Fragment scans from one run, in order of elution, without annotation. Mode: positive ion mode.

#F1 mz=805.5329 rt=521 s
over 50% | 805.5262
4 to 15% | 68.0476 313.2707 359.2174 373.2704 384.2583 565.4255 723.3201 803.4580 803.5674
up to 4% | 188.1650 200.0867 239.2354 244.1298 262.9205 282.2707 395.1602 408.3472 477.0899 479.3704 482.2680 574.1377 581.2025 595.2431 667.8314 688.3110 757.1919 803.5099

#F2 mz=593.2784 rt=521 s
over 50% | 593.2715
15 to 50% | 533.2577
4 to 15% | 141.0859 235.1284 258.2207 260.0885 279.2196 291.2619 339.2992 347.8646 442.9777 460.2298 462.2304 477.2290 493.1366 495.5570 498.9030 505.2191 505.7362 506.2914 522.2947 534.2513 535.4756 562.2782 562.3773 576.5005 590.3565 590.5090

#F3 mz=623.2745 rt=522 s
over 50% | 621.2645 623.2813
15 to 50% | 477.2347 550.2434
4 to 15% | 170.1140 185.1416 220.9365 226.9473 257.1377 303.2256 332.0833 368.2200 484.2367 487.0304 492.1957 501.2270 504.2470 505.2754 515.3637 517.2155 520.2500 533.2520 536.2451 548.2399 549.2457 551.2587 559.2256 593.2589

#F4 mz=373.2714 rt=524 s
over 50% | 373.2675
4 to 15% | 229.0861 324.3143 371.1622 371.3317
up to 4% | 128.9646 132.1032 133.1050 162.9773 175.9781 203.1785 236.0848 257.1731 293.1673 316.1660 321.1182 325.3329 326.1231 328.7556 340.1763 371.2397

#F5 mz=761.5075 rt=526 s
over 50% | 761.4991
up to 4% | 157.1013 173.0546 186.1489 189.1245 193.1055 198.1351 207.1377 225.1242 273.2200 342.9272 375.2611 408.1625 486.8506 501.7790 529.5242 551.7996 577.2036 587.2783 595.2629 604.4017 605.7480 624.8519 654.2775 697.3895 751.3660 758.5101 759.4739

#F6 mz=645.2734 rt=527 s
over 50% | 645.2679
15 to 50% | 537.2241
4 to 15% | 533.2543 538.2260 555.2383 572.2378 581.2099 582.2171 627.2542
up to 4% | 123.0118 207.1003 324.1634 392.8886 442.8939 447.2465 499.2062 511.2415 522.1984 531.2631 539.2315 551.2605 556.2315 566.9076 573.2406 601.2751 621.2836 624.2776 628.2585

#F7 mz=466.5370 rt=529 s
over 50% | 466.5325
15 to 50% | 445.3677
4 to 15% | 95.0865 144.0945 147.0768 156.0305 167.1164 182.1454 191.1057 200.0839 227.1772 242.2833 247.1241 270.2772 275.2765 305.2668 308.1003 309.2226 313.2461 333.1178 351.8552 370.6759 374.6945 381.3582 383.3656 385.3476 428.3565 463.7784

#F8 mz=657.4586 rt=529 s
over 50% | 657.4525
4 to 15% | 144.0658 165.0518 181.0512 183.2052 220.9336 233.1947 239.2262 301.2064 302.2077 325.2645 413.3372 453.7360 456.8358 470.5402 482.2376 487.9884 494.3971 507.3085 520.2532 537.2410 574.9059 614.5718 621.3941 650.6630 654.2575 655.5251 655.6016

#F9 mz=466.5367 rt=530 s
over 50% | 466.5313
4 to 15% | 144.0779 186.2211 187.0449 239.2418 251.0883 251.1135 252.1458 285.2278 295.1573 305.2010 307.8770 309.1284 312.2925 320.2913 329.9221 331.1125 331.2211 349.1393 356.1953 371.2166 383.3698 413.8474 442.1995 445.3573 459.0977 463.2979 464.4604

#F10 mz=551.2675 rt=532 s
over 50% | 551.2640
4 to 15% | 210.1186 256.2675 282.2787 371.1821 397.2204 411.1891 434.2460 435.2495 450.2268 463.2175 463.6887 478.2287 504.2807 507.2759 521.2551 548.2293 548.6022 549.2534
up to 4% | 149.1307 251.0977 296.0777 437.2708 439.2331 444.2105 505.2133 522.2497 532.4984

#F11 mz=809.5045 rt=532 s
over 50% | 809.4984
4 to 15% | 171.1124 200.2220 226.9499 313.2835 314.2686 317.1931 349.1965 363.2157 378.1389 389.2055 482.5220 483.2874 497.3004 498.3169 550.2302 551.2903 553.2543 554.7817 555.2599 609.4421 619.2830 633.4272 634.4512 665.2733 792.4669 805.8962 807.5920

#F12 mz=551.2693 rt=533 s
over 50% | 551.2645
4 to 15% | 463.2152 507.2665 521.2430 549.2405 549.2802
up to 4% | 131.0703 197.1223 205.0435 372.9092 419.6772 435.2530 436.2592 448.2694 449.1887 461.2291 464.2162 477.0945 479.2401 496.1599 521.2883 522.2194 522.2691 523.2258 523.2687 532.5164 537.4348 549.4491

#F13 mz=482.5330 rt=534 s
over 50% | 482.5287
15 to 50% | 480.5466
4 to 15% | 129.0776 137.0635 162.0968 215.9832 216.9202 229.1372 231.9080 246.0242 250.9053 255.1631 278.9073 368.0560 372.2102 401.1566 403.1961 403.9197 405.3649 413.0338 427.1795 438.2283 453.1512 455.3356 457.7381 479.1964 479.2487 480.3079

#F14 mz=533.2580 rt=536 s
over 50% | 533.2534
4 to 15% | 435.2468 447.2165 461.2709 506.2326 507.2722 508.2783
up to 4% | 419.2225 433.1978 434.2032 434.2454 436.2587 445.2085 446.2406 448.2166 460.2230 461.2402 463.2862 473.2257 474.2389 490.2314 492.2006 495.3074 505.2585 519.2334 520.2423 531.3649 531.5242

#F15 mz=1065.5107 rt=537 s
over 50% | 535.2703
15 to 50% | 533.2534 536.2728
4 to 15% | 534.2559 537.2733

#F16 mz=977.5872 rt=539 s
over 50% | 977.5822
4 to 15% | 64.8873 142.9430 185.0362 313.2674 330.2511 351.1129 382.2132 477.0990 515.1653 520.4003 535.2653 536.2718 538.2474 557.3205 579.2375 588.2192 596.2249 619.1788 640.2781 659.3555 660.3589 685.1720 721.3336 722.3239 722.3601 815.5192 968.8044

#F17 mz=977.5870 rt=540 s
over 50% | 977.5784
15 to 50% | 659.3614
4 to 15% | 250.1619 316.2402 557.2598 579.2318 584.3160 604.4752 679.1838 721.3461 722.3362 817.8493 976.0776
up to 4% | 171.1201 212.1137 226.9564 283.2146 314.2793 317.1929 347.0858 497.3037 560.2606 657.3354 661.3828 815.5164 870.4489 895.4448 975.1949

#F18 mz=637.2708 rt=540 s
over 50% | 637.2638
15 to 50% | 487.2118 491.2035 501.2294 503.2193 519.2374 536.2365 537.2401
4 to 15% | 251.1481 260.1400 303.2258 464.2147 465.2304 475.2454 477.2253 479.2357 492.2078 493.2403 502.2309 505.2195 520.2360 521.2346 538.2430 546.2343 562.2434 619.2502 620.2648 633.4227

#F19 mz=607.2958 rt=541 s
over 50% | 607.2903
4 to 15% | 185.1543 477.2244 533.2537 534.2601 535.2669 550.2585 551.2579
up to 4% | 138.0532 226.9481 434.2050 434.2475 435.2137 447.2143 460.2176 460.2513 461.2287 463.2177 478.2294 506.2285 507.2336 517.2182 522.2725 523.2371 536.2705 565.2699 592.2590 605.2849

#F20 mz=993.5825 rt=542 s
over 50% | 993.5776
15 to 50% | 799.4503 865.4845 866.4903 905.5240 947.5386 948.5414
4 to 15% | 132.9913 203.0451 313.2730 347.0959 357.2139 405.1348 477.1594 652.2839 659.3547 660.3683 661.3652 731.3759 732.3668 800.4648 813.4686 825.4545 828.4655 906.5251 907.5284 923.5302 975.5706

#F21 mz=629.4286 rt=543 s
over 50% | 629.4226
4 to 15% | 226.9495 234.2232 241.2623 259.1716 313.2684 333.1871 415.2413 445.3353 459.3322 472.2968 536.2104 582.6433 599.7727 625.2922 626.2922 627.3044 627.3990
up to 4% | 131.0841 227.1384 300.1978 314.2722 464.1388 471.3179 543.2501 549.9221 565.3267 600.8308

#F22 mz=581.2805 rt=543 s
over 50% | 581.2746
15 to 50% | 549.2513 550.2538 553.2725
4 to 15% | 117.9877 262.2538 422.2509 435.2124 448.1999 449.2344 450.2424 473.9528 476.2180 477.2242 477.2364 477.2790 488.1822 494.2692 507.2506 510.8483 520.2476 521.2441 524.2372 537.2414 537.2805 551.2501 554.2735 579.2392

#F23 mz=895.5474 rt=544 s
over 50% | 313.2715
15 to 50% | 241.1578 314.2734 315.1932 571.4331 733.4916
4 to 15% | 146.9707 199.1511 200.1492 223.1357 225.1700 257.2426 259.1684 313.1900 317.2068 403.2122 421.3098 467.5407 555.4288 572.4409 573.4440 634.2997 637.4513 715.4760 716.4747 717.4647 734.4955 890.5819

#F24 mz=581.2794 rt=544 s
over 50% | 581.2753
4 to 15% | 171.0941 226.9538 310.7119 333.7540 401.1289 420.2239 422.2130 435.1260 446.2218 450.3174 488.2305 494.2735 512.9183 537.2626 537.3065 544.4567 549.2405 550.2579 551.2570 562.4202 562.5143 579.2280 579.2711 579.4324
up to 4% | 226.1317 278.2788 415.1966

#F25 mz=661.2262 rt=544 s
over 50% | 659.2225 661.2199
15 to 50% | 493.2552 508.2479 508.2777 537.2393 580.3019
4 to 15% | 421.2494 447.2103 461.6681 479.2434 499.1346 500.2334 507.2705 534.2704 535.2473 538.2452 565.2875 570.8954 571.2283 572.1691 579.3055 581.3099 584.4426 584.4797 626.7040 653.2549 658.8365

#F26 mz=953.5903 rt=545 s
over 50% | 313.2696
15 to 50% | 239.2401 241.1571 314.2778 571.4390 611.4597 637.3831
4 to 15% | 151.0788 157.0614 163.1119 181.1076 188.1106 244.1300 281.1771 343.2112 405.2408 411.3128 461.2534 562.4309 589.4386 605.2760 610.1595 612.4789 629.4739 630.4916 721.2348 906.5081 951.4636

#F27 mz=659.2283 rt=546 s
over 50% | 659.2209
4 to 15% | 125.0643 226.9648 227.9487 265.2200 279.1166 389.1346 466.5468 475.7087 494.2688 502.1757 508.2746 509.2681 521.3198 534.2641 537.2533 559.1492 566.3630 571.1614 587.1286 589.3392 593.5306 609.4662 625.3592 636.2103 650.2417 657.3782 657.4395

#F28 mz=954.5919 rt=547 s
over 50% | 313.2702
15 to 50% | 263.1756 314.2758 611.4721 755.5250 791.5180 793.5378 935.5607
4 to 15% | 121.0991 187.1482 235.1376 239.1739 252.8920 289.0822 291.1974 295.1707 299.2097 315.2726 373.2448 391.2470 404.1316 532.4141 572.4368 637.3905 737.4802 791.5421 906.3877 952.5490

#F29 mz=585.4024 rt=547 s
over 50% | 585.3973
4 to 15% | 266.0926 582.4061 582.8641 583.9023
up to 4% | 135.0000 142.9335 177.1310 202.1018 267.8290 270.8043 303.1184 426.3984 427.2606 447.9102 487.0131 501.2353 525.2145 526.3782 537.2642 545.2324 551.7996 566.5385 569.4839 571.4660 578.2416 581.3526 582.2799

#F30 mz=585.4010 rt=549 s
over 50% | 585.3947
4 to 15% | 119.0796 173.1331 248.0542 259.1619 314.8543 314.8861 404.8481 419.8689 426.5052 466.1730 503.8943 521.3380 530.6054 545.6970 555.3347 567.3202 578.7584 582.2731 582.6238 583.3109 583.3622 583.5609 583.8771

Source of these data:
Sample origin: Cyanobacteria
MS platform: maXis
Preparation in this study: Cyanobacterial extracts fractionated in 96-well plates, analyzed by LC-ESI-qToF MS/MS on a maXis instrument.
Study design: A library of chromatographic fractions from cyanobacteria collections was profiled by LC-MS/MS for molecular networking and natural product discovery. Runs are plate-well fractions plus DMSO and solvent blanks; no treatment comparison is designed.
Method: LC-ESI-qToF MS/MS, maXis
Project: Cyanobacteria
